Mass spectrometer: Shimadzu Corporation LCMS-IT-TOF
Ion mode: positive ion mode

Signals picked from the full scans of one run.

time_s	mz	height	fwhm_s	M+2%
194	175.062	1.2e5	9	-
194	193.036	2.7e4	6	-
195	158.992	4.2e5	127	-
195	117.019	3.6e4	9	-
196	177.080	1.7e5	6	-
198	173.010	8.9e4	8	-
198	191.019	7.8e4	9	-
200	153.021	6.0e4	5	-
202	125.022	2.5e5	4	-
202	190.928	6.5e4	11	-
204	174.963	2.2e4	5	-
206	145.013	3.6e4	7	-
209	165.031	3.3e5	6	-
209	191.025	1.0e5	7	-
209	161.050	5.7e4	10	-
209	173.095	3.4e4	7	-
210	144.067	3.9e6	7	-
211	190.072	6.5e5	8	-
211	129.020	7.8e4	8	-
211	144.289	5.5e4	7	-
211	144.338	3.7e4	7	-
212	178.051	6.0e4	7	-
215	92.003	4.2e4	24	-
215	147.067	2.3e4	6	-
216	91.118	1.6e4	12	-
220	162.021	3.4e4	6	-
223	165.033	3.6e5	6	-
225	191.019	1.1e5	15	-
225	153.022	5.2e4	8	-
227	161.050	7.3e4	9	-
229	117.019	3.2e4	6	-
230	188.093	5.5e5	6	-
230	173.011	1.6e5	9	-
231	191.024	1.3e5	6	-
232	131.033	1.4e6	6	-
233	193.027	2.3e4	7	-
235	145.048	3.8e4	6	-
235	113.186	1.6e4	5	-
237	183.031	3.6e5	5	-
240	188.092	9.1e5	5	-
241	196.028	8.3e4	6	-
242	197.057	9.1e4	6	-
243	92.004	3.9e4	15	-
244	176.040	1.4e6	5	-
244	129.020	2.6e4	4	-
248	189.242	2.8e5	15	-
248	189.496	2.1e5	10	-
248	168.033	1.2e5	6	-
249	188.989	1.4e7	25	-
249	179.035	1.2e6	15	-
249	189.307	3.2e5	9	-
250	179.288	1.6e4	7	-
253	189.310	1.9e5	12	-
255	190.984	1.0e6	19	-
255	109.026	5.0e5	23	-
255	186.077	2.1e5	4	-
256	108.022	5.6e4	6	-
256	189.700	2.3e4	21	-
257	190.306	1.9e4	15	-
260	174.078	1.0e6	4	-
260	175.073	1.1e5	4	-
261	189.496	1.3e5	15	-
263	91.178	2.5e4	58	-
264	199.025	3.7e5	8	-
265	153.020	4.7e5	7	-
265	149.025	2.7e5	8	-
266	143.036	3.4e4	11	-
267	178.050	8.7e4	8	-
269	188.093	4.6e5	5	-
273	108.019	9.5e4	7	-
273	173.011	2.9e4	6	-
273	189.700	1.9e4	6	-
276	91.217	2.6e4	271	-
276	113.223	2.3e4	27	-
277	188.094	1.0e5	4	-
277	117.052	5.9e4	7	-
278	144.067	2.9e4	10	-
281	160.042	1.9e5	7	-
284	91.118	1.9e4	14	-
286	194.047	1.5e6	5	-
287	182.047	1.5e5	6	-
287	123.043	1.1e5	9	-
291	113.987	2.9e4	7	-
292	191.019	2.7e5	4	-
293	92.003	3.3e4	15	-
294	176.002	1.7e6	6	-
294	187.064	9.8e4	7	-
295	158.992	3.3e5	8	-
295	176.251	2.9e4	4	-
296	160.046	2.6e4	8	-
297	145.049	3.3e5	6	-
300	172.992	6.4e6	22	-
300	173.295	1.5e5	20	-
300	173.235	7.5e4	22	-
302	151.041	3.0e5	4	-
303	173.140	3.6e4	21	-
304	178.051	3.6e4	14	-
304	173.544	1.6e4	8	-
305	174.988	3.7e5	21	-
307	173.484	5.1e4	11	-
309	137.061	2.7e5	7	-
309	181.050	7.2e4	15	-
309	92.004	4.5e4	22	-
309	144.067	4.2e4	12	-
317	188.093	2.2e6	5	-
319	113.186	1.6e4	15	-
320	186.078	1.4e6	6	-
320	151.041	8.2e4	6	-
321	158.084	2.7e6	5	-
322	143.033	3.7e5	6	-
322	144.068	1.5e5	7	-
322	158.368	3.9e4	4	-
323	156.067	7.0e5	4	-
329	191.023	1.0e5	9	-
330	181.051	2.5e6	5	-
330	113.987	4.6e4	9	-
331	158.992	3.5e5	49	-
331	190.928	2.9e4	5	-
332	91.178	2.1e4	23	-
334	129.053	1.7e6	13	-
334	156.068	1.6e6	5	-
334	175.060	2.7e5	5	-
335	129.054	1.9e6	6	-
335	129.310	2.6e4	9	-
337	188.990	1.3e5	20	-
337	131.037	1.2e5	5	-
338	160.041	4.0e6	6	-
338	159.030	4.5e5	5	-
338	116.047	2.1e5	5	-
338	187.010	8.0e4	5	-
338	158.368	5.6e4	6	-
339	158.084	4.6e6	5	-
339	158.317	4.8e4	5	-
342	191.017	6.2e4	28	-
342	178.051	3.3e4	9	-
345	113.987	2.9e4	7	-
346	172.998	1.2e5	9	-
346	181.050	3.6e4	6	-
347	162.023	4.2e5	4	-
347	197.047	2.9e5	4	-
351	175.096	4.1e5	3	-
351	162.027	4.2e4	7	-
352	153.020	2.6e5	5	-
353	151.042	1.1e5	6	-
353	124.013	5.4e4	10	-
353	188.990	5.1e4	5	-
355	137.023	1.5e5	4	-
355	144.067	2.9e4	6	-
363	188.037	2.2e6	4	-
363	175.062	2.2e6	5	-
363	144.045	7.6e5	3	-
363	145.053	1.1e5	6	-
363	188.984	6.7e4	10	-
367	158.083	1.4e6	4	-
370	175.060	3.4e5	10	-
370	157.051	1.2e5	4	-
371	129.054	2.2e6	9	-
371	151.041	1.2e5	6	-
372	130.061	1.5e5	4	-
372	129.264	2.4e4	7	-
373	132.046	4.6e4	5	-
375	92.003	6.7e4	19	-
376	181.052	3.9e4	6	-
377	144.067	3.3e4	16	-
378	113.987	4.2e4	16	-
380	158.991	3.1e5	45	-
380	91.217	2.6e4	53	-
382	188.991	3.1e4	4	-
384	158.086	9.1e4	15	-
385	189.105	4.4e4	6	-
390	165.023	2.0e5	4	-
392	92.005	9.3e4	8	-
393	119.047	2.5e5	6	-
394	135.045	4.1e5	7	-
395	178.054	2.3e7	6	-
395	179.052	4.1e6	5	-
395	134.060	1.0e6	4	-
395	178.543	6.0e5	5	-
398	173.012	7.3e4	8	-
403	129.053	9.5e4	5	-
406	117.019	3.3e4	10	-
407	159.068	1.2e6	5	-
407	165.055	2.4e5	6	-
411	134.037	1.8e5	5	-
412	121.063	6.3e4	12	-
415	91.118	1.7e4	8	-
417	129.020	3.6e4	19	-
418	133.031	9.2e4	9	-
418	194.056	7.9e4	10	-
419	134.036	2.2e5	6	-
421	193.050	6.0e5	10	-
421	158.080	1.9e5	8	-
421	159.068	8.7e4	9	-
422	157.051	4.7e5	4	-
426	131.070	6.9e5	5	-
427	165.055	1.1e5	4	-
428	180.063	1.6e5	5	-
428	163.038	6.2e4	5	-
430	193.036	3.1e4	8	-
431	178.051	3.8e5	47	-
434	163.041	2.5e5	8	-
435	170.082	3.2e6	4	-
435	91.178	2.6e4	26	-
435	153.244	2.3e4	9	-
436	153.020	1.2e6	13	-
437	172.096	2.4e5	6	-
439	113.987	3.6e4	10	-
440	92.003	7.5e4	7	-
442	158.084	6.8e4	20	-
443	192.068	1.1e7	5	-
443	192.386	2.8e5	5	-
443	123.040	1.8e5	7	-
444	170.082	3.9e5	6	-
451	167.053	1.1e5	6	-
451	177.050	3.6e4	7	-
452	172.098	7.7e5	4	-
453	197.073	3.1e4	10	-
453	113.180	1.8e4	7	-
454	92.003	3.6e4	13	-
455	151.041	1.5e6	4	-
455	187.008	1.4e5	9	-
455	113.988	8.8e4	6	-
456	187.006	1.8e5	9	-
461	170.083	1.1e6	6	-
461	158.992	4.2e5	58	-
461	190.051	4.1e5	4	-
461	159.068	2.7e5	6	-
462	92.006	1.1e5	7	-
463	192.068	1.3e5	10	-
467	117.019	3.3e4	6	-
467	91.178	2.3e4	45	-
469	171.067	8.7e5	4	-
471	172.099	7.5e5	4	-
471	169.051	3.1e5	5	-
474	93.004	3.0e4	20	-
478	182.082	1.6e6	5	-
478	187.323	3.6e4	5	-
479	187.008	4.0e6	9	6
479	107.047	1.1e5	8	-
479	187.262	3.6e4	8	-
480	170.083	1.5e6	5	-
483	197.057	3.8e4	9	-
484	117.019	2.9e4	8	-
486	194.046	1.5e6	4	-
487	163.040	3.9e5	4	-
488	192.065	1.5e5	6	-
490	92.004	5.6e4	31	-
490	144.067	3.3e4	12	-
491	172.098	3.6e6	5	-
492	184.098	6.0e6	5	-
494	179.056	3.3e4	20	-
494	113.186	1.6e4	19	-
495	158.084	4.9e4	35	-
497	158.990	2.5e5	10	-
497	148.973	8.5e4	8	-
498	178.050	2.3e5	11	-
500	162.026	1.9e5	5	-
501	117.019	3.6e4	8	-
502	91.118	2.0e4	13	-
504	178.051	3.1e5	73	-
507	172.101	1.4e7	5	-
507	172.402	4.1e5	6	-
507	172.342	2.9e5	4	-
507	172.585	2.5e5	4	-
510	113.186	2.0e4	5	-
511	132.871	2.3e4	10	-
513	158.994	3.6e5	8	-
513	192.071	3.8e4	8	-
514	164.036	1.5e5	5	-
517	175.097	1.3e6	4	-
519	148.973	9.7e4	19	-
521	129.020	5.0e4	16	-
523	92.003	7.8e4	11	-
523	143.070	4.9e4	7	-
526	190.928	2.0e4	7	-
530	113.180	1.8e4	11	-
533	139.995	3.3e4	5	-
538	134.864	3.0e4	32	-
538	113.180	2.0e4	12	-
539	129.020	3.6e4	14	-
544	186.078	2.6e5	7	-
546	158.991	4.0e5	42	-
546	193.036	4.1e4	8	-
551	171.069	9.0e4	4	-
553	184.098	1.5e5	3	-
557	175.097	6.0e5	4	-
557	190.928	4.3e4	7	-
559	197.081	2.4e5	6	-
559	185.093	1.9e5	5	-
560	184.099	8.2e5	4	-
560	144.048	1.8e5	4	-
560	113.987	5.0e4	7	-
563	194.083	4.1e4	8	-
563	132.871	2.3e4	8	-
567	92.004	4.9e4	20	-
568	129.020	5.9e4	15	-
569	158.085	4.1e4	27	-
572	199.006	5.5e5	6	-
573	160.079	1.2e6	5	-
575	142.064	1.9e5	3	-
575	193.035	3.3e4	10	-
584	113.186	1.7e4	9	-
590	179.055	2.3e4	8	-
592	91.118	2.0e4	18	-
596	192.065	3.6e4	17	-
598	189.112	4.0e5	6	-
600	187.097	1.4e6	5	-
602	113.180	2.0e4	9	-
603	129.020	4.9e4	19	-
603	158.085	4.4e4	16	-
604	193.034	3.0e4	9	-
605	92.003	7.2e4	6	-
606	113.987	4.0e4	8	-
607	178.051	1.9e5	16	-
608	190.928	7.7e4	6	-
609	174.956	4.1e4	16	-
612	186.113	3.1e6	5	-
613	197.073	1.9e5	7	-
616	92.003	5.6e4	9	-
616	190.928	4.0e4	5	-
616	184.097	3.1e4	9	-
618	129.060	3.6e4	7	-
619	172.099	1.3e5	8	-
621	187.099	1.4e5	5	-
621	186.117	1.1e5	8	-
622	180.972	3.6e4	13	-
623	178.052	2.4e5	76	-
624	154.974	6.1e4	6	-
626	91.118	2.0e4	14	-
631	197.072	4.3e4	20	-
634	187.098	1.0e5	5	-
635	158.084	3.8e4	17	-
636	199.099	6.1e5	7	-
636	178.053	2.1e5	8	-
637	144.067	2.0e4	5	-
640	113.180	2.0e4	11	-
641	154.975	5.3e4	13	-
641	180.979	2.3e4	11	-
643	199.094	3.9e5	6	-
647	158.084	4.6e4	7	-
647	113.987	3.3e4	21	-
655	192.064	3.7e4	13	-
657	172.099	8.6e4	7	-
659	129.020	3.6e4	13	-
661	199.098	1.4e6	5	-
664	129.060	4.0e4	9	-
666	117.019	3.3e4	9	-
668	167.055	3.0e4	11	-
669	112.983	1.9e6	145	-
669	174.957	3.5e4	21	-
674	113.987	4.0e4	18	-
675	92.007	5.9e4	6	-
675	158.085	4.0e4	8	-
676	190.928	3.7e4	22	-
678	154.975	4.1e4	15	-
682	197.073	3.5e4	7	-
689	93.004	4.3e4	6	-
689	152.987	2.9e4	8	-
689	113.180	2.1e4	30	-
692	178.051	2.2e5	72	-
692	129.020	5.5e4	5	-
694	198.112	1.7e5	4	-
695	190.929	5.0e4	21	-
696	144.067	2.6e4	6	-
697	91.001	2.0e6	615	-
697	174.957	5.4e4	20	-
699	158.078	4.3e4	4	-
700	172.105	3.5e4	8	-
703	192.065	3.0e4	14	-
705	113.186	2.0e4	8	-
706	129.020	4.3e4	10	-
708	91.217	3.3e4	589	-
708	91.178	2.7e4	239	-
711	92.003	9.1e4	8	-
712	152.980	4.2e4	8	-
716	117.019	3.3e4	6	-
718	113.186	2.0e4	12	-
719	113.223	3.0e4	335	-
720	113.987	4.6e4	10	-
721	158.991	4.9e5	147	-
722	198.114	5.4e5	4	-
723	92.003	6.6e4	5	-
726	152.980	3.8e4	9	-
727	180.973	5.3e4	19	-
730	193.035	3.0e4	9	-
730	113.180	2.0e4	5	-
731	174.957	4.0e4	20	-
741	191.018	3.6e4	7	-
741	197.065	3.6e4	11	-
743	165.021	5.6e4	4	-
755	191.024	8.1e4	11	-
759	197.065	5.3e4	5	-
759	157.086	4.3e4	15	-
761	157.090	8.6e4	16	-
762	129.020	3.0e4	7	-
766	113.987	4.0e4	14	-
769	174.963	2.7e4	11	-
776	197.066	1.3e5	8	-
776	191.018	5.8e4	16	-
780	162.027	6.8e4	9	-
